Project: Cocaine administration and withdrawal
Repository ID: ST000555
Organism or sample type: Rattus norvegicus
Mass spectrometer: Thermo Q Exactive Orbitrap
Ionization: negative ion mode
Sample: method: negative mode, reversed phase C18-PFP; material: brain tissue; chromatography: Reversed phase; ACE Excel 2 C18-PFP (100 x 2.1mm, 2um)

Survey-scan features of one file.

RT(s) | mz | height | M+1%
350 | 929.3 | 1.7e4 | -
350 | 959.2 | 1.7e4 | -
350 | 922.9 | 1.4e4 | -
350 | 871.4 | 1.3e4 | -
350 | 967.2 | 1.3e4 | -
350 | 985.5 | 1.2e4 | -
350 | 371.1 | 1.1e4 | -
350 | 940.0 | 9.8e3 | -
350 | 998.8 | 7.4e3 | -
350 | 443.4 | 6.4e3 | -
350 | 935.0 | 6.1e3 | -
350 | 823.0 | 5.7e3 | -
350 | 872.6 | 1.8e4 | -
350 | 958.1 | 1.6e4 | -
350 | 742.4 | 1.1e4 | -
350 | 701.6 | 9.9e3 | 39
350 | 824.6 | 9.9e3 | -
350 | 183.1 | 8.6e3 | -
350 | 600.6 | 7.8e3 | -
350 | 341.4 | 7.5e3 | -
350 | 498.5 | 5.9e3 | -
350 | 945.1 | 2.4e4 | -
350 | 886.5 | 2.3e4 | -
350 | 958.5 | 2.1e4 | -
350 | 968.1 | 1.9e4 | -
350 | 937.9 | 1.9e4 | -
350 | 507.6 | 1.1e4 | 50
350 | 736.7 | 8.0e3 | -
350 | 699.0 | 7.5e3 | -
350 | 419.4 | 6.0e3 | -
350 | 437.5 | 5.8e3 | -
350 | 524.4 | 5.7e3 | -
351 | 913.3 | 2.9e4 | -
351 | 944.1 | 2.3e4 | -
351 | 630.6 | 1.3e4 | -
351 | 845.6 | 1.1e4 | -
351 | 908.8 | 1.0e4 | -
351 | 995.2 | 9.0e3 | -
351 | 940.9 | 8.1e3 | -
351 | 605.3 | 6.8e3 | -
